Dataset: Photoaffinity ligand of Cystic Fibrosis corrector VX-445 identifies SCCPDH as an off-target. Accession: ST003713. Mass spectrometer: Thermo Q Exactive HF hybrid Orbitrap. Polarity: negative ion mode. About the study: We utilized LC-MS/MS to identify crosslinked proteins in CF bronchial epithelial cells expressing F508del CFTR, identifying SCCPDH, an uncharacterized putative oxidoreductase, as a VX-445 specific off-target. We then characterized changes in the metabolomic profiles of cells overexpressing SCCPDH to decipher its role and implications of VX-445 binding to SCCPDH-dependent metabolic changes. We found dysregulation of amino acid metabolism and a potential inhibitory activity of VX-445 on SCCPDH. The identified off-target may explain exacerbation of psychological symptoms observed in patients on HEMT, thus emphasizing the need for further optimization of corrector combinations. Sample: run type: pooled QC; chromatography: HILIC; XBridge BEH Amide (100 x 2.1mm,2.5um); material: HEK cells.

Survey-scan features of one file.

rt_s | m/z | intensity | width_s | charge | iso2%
75 | 535.240 | 2.6e4 | 6 | - | -
75 | 491.250 | 2.3e4 | 7 | - | -
76 | 463.219 | 1.6e5 | 6 | 1 | -
76 | 255.822 | 1.4e5 | 6 | - | -
76 | 295.155 | 2.8e4 | 5 | - | -
76 | 294.179 | 2.6e4 | 3 | - | -
76 | 519.245 | 2.5e4 | 9 | - | -
76 | 227.165 | 2.5e4 | 3 | - | -
76 | 253.145 | 6.4e4 | 4 | - | -
76 | 451.219 | 3.7e4 | 6 | - | -
76 | 309.171 | 3.1e4 | 3 | - | -
76 | 445.208 | 2.7e4 | 8 | - | -
76 | 343.213 | 2.7e4 | 6 | - | -
76 | 472.010 | 2.5e4 | 4 | - | -
76 | 435.187 | 2.2e5 | 5 | 1 | -
76 | 521.261 | 6.9e4 | 6 | - | -
76 | 449.203 | 4.6e4 | 8 | - | -
76 | 285.207 | 4.2e4 | 4 | - | -
76 | 475.219 | 4.2e4 | 6 | - | -
76 | 595.298 | 3.7e4 | 6 | - | -
76 | 269.176 | 3.4e4 | 4 | - | -
76 | 271.228 | 3.3e4 | 4 | - | -
76 | 397.227 | 3.3e4 | 4 | - | -
76 | 171.831 | 3.3e4 | 4 | - | -
76 | 461.203 | 2.8e4 | 9 | - | -
76 | 669.335 | 2.6e4 | 4 | - | -
76 | 467.014 | 2.5e4 | 14 | - | -
76 | 345.119 | 2.5e4 | 4 | - | -
76 | 161.079 | 2.3e4 | 3 | - | -
76 | 199.805 | 1.7e5 | 8 | - | -
76 | 293.176 | 1.2e5 | 4 | - | -
76 | 447.224 | 9.2e4 | 5 | 1 | -
76 | 509.224 | 8.0e4 | 6 | 1 | -
76 | 169.833 | 7.5e4 | 11 | - | -
76 | 213.149 | 7.3e4 | 3 | - | -
76 | 373.187 | 5.4e4 | 8 | - | -
76 | 611.293 | 4.8e4 | 6 | - | -
76 | 509.261 | 4.5e4 | 6 | - | -
76 | 201.802 | 4.0e4 | 6 | - | -
76 | 193.087 | 3.2e4 | 6 | - | -
76 | 685.330 | 3.1e4 | 5 | - | -
76 | 493.266 | 3.0e4 | 7 | - | -
76 | 474.007 | 2.8e4 | 4 | - | -
76 | 505.230 | 2.7e4 | 9 | - | -
76 | 243.197 | 2.6e4 | 3 | - | -
76 | 270.171 | 2.6e4 | 3 | - | -
76 | 525.256 | 2.6e4 | 6 | - | -
76 | 337.185 | 2.3e4 | 3 | - | -
76 | 583.298 | 2.3e4 | 6 | - | -
76 | 433.172 | 2.3e4 | 6 | - | -
77 | 537.256 | 9.4e4 | 6 | 1 | -
77 | 435.224 | 5.5e4 | 6 | - | -
77 | 315.137 | 3.9e4 | 4 | - | -
77 | 199.134 | 3.1e4 | 6 | - | -
77 | 380.999 | 2.5e4 | 14 | - | -
77 | 529.031 | 2.3e4 | 19 | - | -
77 | 138.019 | 2.2e5 | 4 | 1 | -
77 | 243.160 | 1.1e5 | 4 | - | -
77 | 389.182 | 8.3e4 | 8 | - | -
77 | 241.145 | 7.2e4 | 4 | - | -
77 | 403.198 | 6.6e4 | 8 | - | -
77 | 239.093 | 6.2e4 | 6 | - | -
77 | 505.266 | 4.5e4 | 6 | - | -
77 | 271.192 | 4.1e4 | 5 | - | -
77 | 257.176 | 3.7e4 | 4 | - | -
77 | 551.272 | 2.8e4 | 8 | - | -
77 | 203.002 | 2.6e4 | 3 | - | -
77 | 449.240 | 2.6e4 | 9 | - | -
77 | 274.996 | 2.5e4 | 12 | - | -
77 | 461.240 | 2.3e4 | 10 | - | -
77 | 211.097 | 8.8e4 | 6 | - | -
77 | 377.146 | 5.5e4 | 5 | - | -
77 | 491.214 | 3.7e4 | 7 | - | -
77 | 497.025 | 3.4e4 | 19 | - | -
77 | 477.198 | 2.8e4 | 7 | - | -
77 | 497.224 | 2.6e4 | 7 | - | -
78 | 90.010 | 3.9e4 | 5 | - | -
78 | 437.203 | 3.8e4 | 7 | - | -
78 | 501.036 | 2.9e4 | 19 | - | -
78 | 565.251 | 2.7e4 | 7 | - | -
78 | 167.836 | 8.5e4 | 11 | - | -
78 | 243.124 | 4.9e4 | 14 | - | -
78 | 423.008 | 4.2e4 | 19 | - | -
78 | 144.923 | 4.0e4 | 17 | - | -
78 | 359.171 | 3.5e4 | 12 | - | -
78 | 373.151 | 3.4e4 | 6 | - | -
78 | 315.182 | 3.4e4 | 4 | - | -
78 | 431.192 | 3.1e4 | 7 | - | -
78 | 255.160 | 2.6e4 | 4 | - | -
78 | 419.229 | 2.6e4 | 6 | - | -
78 | 341.161 | 2.4e4 | 6 | - | -
78 | 100.933 | 9.6e4 | 18 | - | -
78 | 375.166 | 6.0e4 | 11 | - | -
78 | 215.165 | 5.7e4 | 3 | - | -
78 | 431.229 | 5.3e4 | 5 | - | -
78 | 194.988 | 4.2e4 | 19 | - | -
78 | 465.018 | 3.9e4 | 20 | - | -
78 | 405.177 | 3.8e4 | 7 | - | -
78 | 183.004 | 3.7e4 | 3 | - | -
78 | 185.118 | 3.5e4 | 4 | - | -
78 | 403.161 | 3.3e4 | 6 | - | -
78 | 269.140 | 3.3e4 | 10 | - | -
78 | 421.172 | 3.0e4 | 7 | - | -
78 | 417.177 | 2.9e4 | 11 | - | -
78 | 299.187 | 2.8e4 | 6 | - | -
78 | 549.256 | 2.7e4 | 7 | - | -
78 | 357.156 | 2.6e4 | 6 | - | -
78 | 167.107 | 2.5e4 | 7 | - | -
78 | 387.203 | 2.4e4 | 10 | - | -
78 | 99.045 | 1.1e5 | 8 | - | -
78 | 113.060 | 6.7e4 | 8 | - | -
78 | 227.129 | 5.8e4 | 5 | - | -
78 | 180.989 | 4.1e4 | 20 | - | -
78 | 323.169 | 3.4e4 | 4 | - | -
78 | 483.009 | 3.4e4 | 54 | - | -
78 | 363.166 | 3.3e4 | 11 | - | -
78 | 283.155 | 2.9e4 | 5 | - | -
78 | 451.039 | 2.9e4 | 48 | - | -
78 | 252.073 | 2.4e4 | 3 | - | -
78 | 357.192 | 2.4e4 | 8 | - | -
78 | 174.998 | 2.4e4 | 9 | - | -
78 | 555.009 | 2.3e4 | 16 | - | -
79 | 171.102 | 1.6e5 | 5 | 1 | -
79 | 93.009 | 7.9e4 | 4 | - | -
79 | 347.135 | 6.9e4 | 4 | - | -
79 | 283.111 | 6.5e4 | 3 | - | -
79 | 477.235 | 5.3e4 | 9 | - | -
79 | 433.208 | 4.0e4 | 7 | - | -
79 | 349.151 | 3.9e4 | 6 | - | -
79 | 153.091 | 3.2e4 | 7 | - | -
79 | 139.076 | 3.1e4 | 8 | - | -
79 | 135.045 | 2.9e4 | 4 | - | -
79 | 168.836 | 2.9e4 | 12 | - | -
79 | 111.044 | 2.7e4 | 10 | - | -
79 | 201.149 | 2.7e4 | 4 | - | -
79 | 377.182 | 2.5e4 | 11 | - | -
79 | 387.166 | 2.5e4 | 10 | - | -
79 | 137.060 | 2.3e4 | 9 | - | -
79 | 182.987 | 2.3e4 | 14 | - | -
79 | 219.030 | 1.3e5 | 3 | - | -
79 | 121.029 | 1.2e5 | 4 | - | -
79 | 215.092 | 1.0e5 | 5 | - | -
79 | 229.144 | 7.5e4 | 5 | - | -
79 | 335.135 | 5.7e4 | 3 | - | -
79 | 146.055 | 5.6e4 | 3 | - | -
79 | 209.004 | 4.5e4 | 21 | - | -
79 | 319.140 | 3.4e4 | 7 | - | -
79 | 285.171 | 2.7e4 | 6 | - | -
79 | 471.009 | 2.5e4 | 20 | - | -
79 | 561.037 | 2.3e4 | 19 | - | -
79 | 323.014 | 7.2e4 | 22 | - | -
79 | 361.151 | 6.8e4 | 6 | - | -
79 | 270.208 | 5.4e4 | 4 | - | -
79 | 299.027 | 5.3e4 | 3 | - | -
79 | 188.986 | 4.1e4 | 3 | - | -
79 | 309.153 | 3.4e4 | 4 | - | -
79 | 287.150 | 3.0e4 | 7 | - | -
79 | 190.993 | 2.4e4 | 24 | - | -
79 | 525.019 | 2.3e4 | 19 | - | -
79 | 187.007 | 1.3e5 | 4 | - | -
79 | 136.862 | 4.9e4 | 5 | - | -
79 | 144.045 | 3.9e4 | 4 | - | -
79 | 301.166 | 3.9e4 | 4 | - | -
79 | 337.029 | 3.7e4 | 18 | - | -
80 | 97.066 | 6.3e4 | 10 | - | -
80 | 315.145 | 5.3e4 | 7 | - | -
80 | 303.007 | 3.2e4 | 26 | - | -
80 | 321.119 | 3.1e4 | 4 | - | -
80 | 95.050 | 2.5e4 | 9 | - | -
80 | 256.192 | 2.4e4 | 3 | - | -
80 | 215.129 | 8.9e4 | 4 | - | -
80 | 333.120 | 6.2e4 | 4 | - | -
80 | 187.134 | 5.0e4 | 4 | - | -
80 | 155.107 | 4.3e4 | 4 | - | -
80 | 192.989 | 4.1e4 | 47 | - | -
80 | 307.003 | 3.6e4 | 15 | - | -
80 | 365.182 | 2.4e4 | 6 | - | -
80 | 298.996 | 2.4e4 | 44 | - | -
80 | 449.023 | 2.3e4 | 20 | - | -
80 | 152.996 | 4.9e4 | 21 | - | -
80 | 451.003 | 3.8e4 | 17 | - | -
80 | 157.086 | 3.7e4 | 7 | - | -
80 | 445.012 | 2.6e4 | 17 | - | -
80 | 569.025 | 2.5e4 | 13 | - | -
80 | 295.137 | 2.4e4 | 4 | - | -
80 | 387.010 | 2.3e4 | 7 | - | -
80 | 199.097 | 1.2e5 | 5 | - | -
80 | 213.113 | 4.4e4 | 6 | - | -
80 | 170.833 | 4.4e4 | 11 | - | -
80 | 461.007 | 2.6e4 | 19 | - | -
80 | 245.139 | 2.6e4 | 6 | - | -
80 | 285.135 | 2.5e4 | 11 | - | -
80 | 533.006 | 2.5e4 | 19 | - | -
80 | 415.003 | 2.3e4 | 11 | - | -
81 | 172.991 | 9.1e4 | 4 | - | -
81 | 305.023 | 3.8e4 | 18 | - | -
81 | 225.113 | 2.9e4 | 7 | - | -
81 | 201.113 | 1.5e5 | 4 | 1 | -
81 | 241.108 | 1.2e5 | 6 | 1 | -
81 | 213.015 | 8.6e4 | 3 | - | -
81 | 87.009 | 7.6e4 | 11 | - | -
81 | 493.230 | 6.3e4 | 11 | - | -
81 | 257.140 | 4.7e4 | 6 | - | -
81 | 257.103 | 3.9e4 | 12 | - | -
81 | 421.208 | 3.6e4 | 8 | - | -
81 | 262.995 | 2.3e4 | 19 | - | -
81 | 353.024 | 2.3e4 | 7 | - | -
81 | 419.193 | 1.2e5 | 9 | 1 | -
81 | 391.198 | 8.3e4 | 8 | - | -
81 | 227.092 | 6.7e4 | 6 | - | -
81 | 305.124 | 5.1e4 | 5 | - | -
81 | 276.991 | 4.2e4 | 17 | - | -
81 | 393.177 | 3.4e4 | 6 | - | -
81 | 305.161 | 3.0e4 | 5 | - | -
81 | 381.133 | 2.3e4 | 3 | - | -
81 | 386.990 | 2.3e4 | 22 | - | -
81 | 173.118 | 1.1e5 | 4 | - | -
81 | 333.156 | 1.0e5 | 5 | 1 | -
81 | 407.193 | 7.4e4 | 8 | - | -
81 | 271.119 | 5.5e4 | 8 | - | -
81 | 347.171 | 4.0e4 | 9 | - | -
81 | 136.862 | 3.5e4 | 4 | - | -
81 | 301.129 | 3.1e4 | 12 | - | -
81 | 197.082 | 2.5e4 | 8 | - | -
82 | 116.928 | 1.9e5 | 69 | - | -
82 | 345.156 | 1.4e5 | 5 | 1 | -
82 | 289.130 | 1.0e5 | 5 | 1 | -
82 | 185.081 | 9.5e4 | 9 | - | -
82 | 317.161 | 9.3e4 | 6 | - | -
82 | 155.071 | 7.1e4 | 8 | - | -
82 | 127.039 | 4.9e4 | 6 | - | -
82 | 433.012 | 3.9e4 | 53 | - | -
82 | 255.124 | 3.1e4 | 11 | - | -
82 | 304.987 | 2.6e4 | 60 | - | -
82 | 289.012 | 2.4e4 | 14 | - | -
82 | 317.124 | 1.1e5 | 4 | 1 | -
82 | 481.230 | 5.1e4 | 6 | - | -
82 | 379.161 | 3.4e4 | 5 | - | -
82 | 301.012 | 3.0e4 | 16 | - | -
82 | 310.164 | 2.7e4 | 3 | - | -
82 | 539.272 | 2.6e4 | 9 | - | -
82 | 265.011 | 2.6e4 | 11 | - | -
82 | 375.203 | 2.4e4 | 10 | - | -
82 | 555.267 | 2.3e4 | 4 | - | -
82 | 355.020 | 5.9e4 | 50 | - | -
82 | 465.234 | 4.7e4 | 9 | - | -
82 | 567.267 | 2.8e4 | 9 | - | -
82 | 235.000 | 2.5e4 | 21 | - | -
83 | 273.135 | 7.4e4 | 9 | - | -
83 | 239.129 | 4.5e4 | 5 | - | -
83 | 108.045 | 3.5e4 | 3 | - | -
83 | 329.161 | 3.9e4 | 10 | - | -
83 | 247.000 | 3.5e4 | 16 | - | -
83 | 162.982 | 3.4e4 | 19 | - | -
83 | 195.139 | 2.4e4 | 4 | - | -
83 | 327.164 | 2.3e4 | 5 | - | -
84 | 106.041 | 1.4e5 | 2 | - | -
84 | 135.970 | 6.8e4 | 4 | - | -
84 | 440.998 | 2.4e4 | 18 | - | -
84 | 417.017 | 2.7e4 | 19 | - | -
84 | 188.100 | 5.9e4 | 4 | - | -
84 | 180.878 | 3.3e4 | 1 | - | -
84 | 125.096 | 3.3e4 | 6 | - | -
84 | 236.096 | 1.2e5 | 4 | - | -
84 | 159.102 | 5.4e4 | 5 | - | -
84 | 331.140 | 4.9e4 | 5 | - | -
85 | 257.005 | 2.8e4 | 20 | - | -
85 | 176.998 | 4.3e4 | 20 | - | -
85 | 287.114 | 4.3e4 | 5 | - | -
85 | 169.086 | 2.9e4 | 12 | - | -
85 | 505.011 | 2.6e4 | 18 | - | -
86 | 740.549 | 1.7e5 | 4 | 1 | 11
86 | 203.092 | 2.7e4 | 5 | - | -
86 | 180.878 | 1.0e5 | 3 | - | -
86 | 170.985 | 8.1e4 | 3 | - | -
86 | 172.982 | 3.6e4 | 2 | - | -
86 | 160.062 | 3.2e4 | 3 | - | -
86 | 164.996 | 2.7e4 | 50 | - | -
86 | 213.077 | 2.6e4 | 13 | - | -
86 | 249.153 | 2.6e4 | 3 | - | -
86 | 223.020 | 2.5e4 | 19 | - | -
86 | 259.119 | 9.6e4 | 10 | - | -
86 | 144.991 | 6.9e4 | 20 | - | -
86 | 255.088 | 5.4e4 | 6 | - | -
86 | 200.129 | 5.4e4 | 3 | - | -
86 | 157.870 | 3.4e4 | 4 | - | -
86 | 482.176 | 3.0e4 | 3 | - | -
87 | 173.081 | 2.2e5 | 6 | 1 | -
87 | 225.007 | 5.3e4 | 3 | - | -
87 | 297.171 | 3.7e4 | 4 | - | -
87 | 127.076 | 3.1e4 | 9 | - | -
87 | 157.872 | 7.1e4 | 4 | - | -
87 | 802.563 | 5.4e4 | 4 | - | -
87 | 798.610 | 3.3e4 | 4 | - | -
87 | 747.520 | 2.8e4 | 4 | - | -
87 | 159.869 | 2.4e4 | 5 | - | -
87 | 212.998 | 2.3e4 | 5 | - | -
87 | 155.874 | 2.3e5 | 5 | - | -
87 | 171.066 | 5.9e4 | 9 | - | -
87 | 261.134 | 5.4e4 | 4 | - | -
87 | 251.002 | 2.4e4 | 3 | - | -
87 | 513.019 | 3.6e4 | 6 | - | -
88 | 776.547 | 1.2e5 | 4 | - | -
88 | 797.607 | 6.0e4 | 5 | - | -
88 | 371.060 | 5.8e4 | 4 | - | -
88 | 545.026 | 3.5e4 | 19 | - | -
88 | 750.531 | 3.3e4 | 3 | - | -
88 | 803.566 | 3.2e4 | 4 | - | -
88 | 401.107 | 3.0e4 | 3 | - | -
88 | 526.315 | 2.6e4 | 3 | - | -
88 | 415.005 | 2.5e4 | 6 | - | -
88 | 555.030 | 2.4e4 | 5 | - | -
88 | 528.274 | 8.2e4 | 3 | 1 | -
88 | 594.342 | 8.0e4 | 3 | - | -
88 | 552.274 | 7.3e4 | 3 | 1 | -
88 | 199.170 | 7.2e4 | 3 | - | -
88 | 495.029 | 4.1e4 | 6 | - | -
88 | 694.432 | 3.9e4 | 3 | - | -
88 | 409.236 | 3.8e4 | 3 | - | -
88 | 527.035 | 3.5e4 | 4 | - | -
88 | 568.363 | 3.5e4 | 3 | - | -
88 | 459.149 | 3.1e4 | 2 | - | -
88 | 299.016 | 3.0e4 | 11 | - | -
88 | 499.004 | 2.9e4 | 6 | - | -
88 | 403.122 | 2.7e4 | 2 | - | -
88 | 531.010 | 2.7e4 | 17 | - | -
88 | 526.258 | 2.5e4 | 3 | - | -
88 | 559.041 | 2.4e4 | 13 | - | -
88 | 436.284 | 2.4e4 | 2 | - | -
88 | 573.021 | 2.4e4 | 14 | - | -
88 | 540.331 | 1.7e5 | 3 | 1 | -
88 | 566.347 | 1.2e5 | 4 | 1 | -
88 | 572.385 | 8.0e4 | 3 | - | -
88 | 509.289 | 7.3e4 | 3 | 1 | -
88 | 241.072 | 6.6e4 | 3 | - | -
88 | 417.001 | 6.2e4 | 4 | - | -
88 | 478.294 | 5.8e4 | 3 | 1 | -
88 | 538.316 | 4.8e4 | 4 | - | -
88 | 229.108 | 4.1e4 | 8 | - | -
88 | 554.290 | 3.9e4 | 3 | - | -
88 | 530.289 | 3.7e4 | 3 | - | -
88 | 491.017 | 3.6e4 | 4 | - | -
88 | 285.126 | 3.5e4 | 3 | - | -
88 | 566.311 | 3.4e4 | 3 | - | -
88 | 287.085 | 3.3e4 | 3 | - | -
88 | 568.326 | 3.3e4 | 3 | - | -
88 | 477.002 | 2.9e4 | 4 | - | -
88 | 714.510 | 2.8e4 | 4 | 1 | -
88 | 534.321 | 2.7e4 | 3 | - | -
88 | 363.029 | 2.6e4 | 15 | - | -
88 | 415.123 | 2.6e4 | 2 | - | -
88 | 395.257 | 2.5e4 | 4 | - | -
88 | 720.448 | 2.5e4 | 3 | - | -
88 | 411.010 | 2.4e4 | 12 | - | -
89 | 132.867 | 2.3e5 | 19 | - | -
89 | 224.803 | 1.5e5 | 3 | - | -
89 | 226.801 | 8.8e4 | 2 | - | -
89 | 463.023 | 6.7e4 | 4 | - | -
89 | 478.258 | 6.2e4 | 3 | 1 | -
89 | 226.978 | 6.1e4 | 2 | - | -
89 | 449.007 | 5.9e4 | 4 | - | -
89 | 481.013 | 5.4e4 | 4 | - | -
89 | 364.995 | 5.3e4 | 3 | - | -
89 | 210.884 | 4.9e4 | 2 | - | -
89 | 511.183 | 4.7e4 | 3 | - | -
89 | 509.008 | 4.2e4 | 3 | - | -
89 | 249.078 | 3.5e4 | 3 | - | -
89 | 459.012 | 3.3e4 | 5 | - | -
89 | 301.121 | 3.2e4 | 3 | - | -
89 | 223.798 | 2.9e4 | 1 | - | -
89 | 447.010 | 2.8e4 | 5 | - | -
89 | 173.046 | 2.7e4 | 3 | - | -
89 | 382.999 | 2.7e4 | 5 | - | -
89 | 512.299 | 2.6e4 | 3 | - | -
89 | 523.024 | 2.5e4 | 4 | - | -
89 | 429.138 | 2.3e4 | 2 | - | -
89 | 373.112 | 2.3e4 | 3 | - | -
89 | 485.338 | 2.2e5 | 3 | 1 | -
89 | 207.012 | 1.8e5 | 3 | 1 | -
89 | 186.113 | 1.1e5 | 4 | - | -
89 | 391.290 | 8.8e4 | 3 | - | -
89 | 483.152 | 8.0e4 | 3 | 1 | -
89 | 115.076 | 6.4e4 | 4 | - | -
89 | 171.012 | 5.8e4 | 4 | - | -
89 | 185.027 | 4.5e4 | 3 | - | -
89 | 409.273 | 4.4e4 | 3 | - | -
89 | 747.568 | 3.5e4 | 4 | 1 | -
89 | 466.997 | 3.3e4 | 4 | - | -
89 | 526.352 | 3.3e4 | 3 | - | -
89 | 452.279 | 3.2e4 | 3 | - | -
89 | 434.991 | 3.1e4 | 3 | - | -
89 | 316.739 | 2.9e4 | 2 | - | -
89 | 441.021 | 2.8e4 | 5 | - | -
89 | 443.016 | 2.8e4 | 20 | - | -
89 | 412.989 | 2.8e4 | 4 | - | -
89 | 595.346 | 2.7e4 | 3 | - | -
89 | 522.284 | 2.5e4 | 3 | - | -
89 | 461.026 | 2.4e4 | 5 | - | -
89 | 473.026 | 2.3e4 | 7 | - | -
89 | 159.066 | 1.9e5 | 6 | - | -
